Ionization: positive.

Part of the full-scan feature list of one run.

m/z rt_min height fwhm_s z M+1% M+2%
601.515 15.96 1.4e2 5 - - -
584.486 15.96 1.4e2 5 - - -
632.594 15.96 1.3e2 28 - - -
605.570 15.96 1.1e2 7 - - -
715.571 15.96 5.5e1 5 - - -
649.643 15.96 4.6e1 4 - - -
432.345 15.96 3.8e1 4 - - -
834.614 15.96 3.7e1 4 - - -
384.339 15.96 3.6e1 5 - - -
561.497 15.96 1.5e2 13 - - -
613.510 15.96 1.1e2 9 - - -
379.297 15.96 1.0e2 9 - - -
397.333 15.96 8.4e1 5 - - -
638.642 15.96 8.0e1 17 - - -
354.285 15.96 7.9e1 14 - - -
349.271 15.96 7.0e1 4 - - -
352.300 15.96 5.5e1 3 - - -
545.458 15.97 1.6e2 8 - - -
616.566 15.97 1.2e2 22 - - -
470.453 15.97 9.6e1 8 - - -
644.597 15.97 9.0e1 13 - - -
746.560 15.97 8.9e1 27 - - -
511.390 15.97 7.2e1 7 - - -
483.359 15.97 6.0e1 4 - - -
542.555 15.97 5.3e1 6 - - -
499.502 15.97 5.1e1 6 - - -
339.269 15.97 5.0e1 7 - - -
497.364 15.97 4.9e1 4 - - -
721.555 15.97 4.9e1 4 - - -
568.565 15.98 1.6e2 5 - - -
634.611 15.98 1.2e2 7 - - -
607.570 15.98 1.0e2 8 - - -
670.557 15.98 1.0e2 4 - - -
391.284 15.98 9.5e1 19 - - -
657.540 15.98 8.6e1 4 - - -
685.561 15.98 7.8e1 7 - - -
474.384 15.98 7.8e1 7 - - -
351.264 15.98 7.1e1 6 - - -
541.546 15.98 6.7e1 8 - - -
596.488 15.98 6.4e1 8 - - -
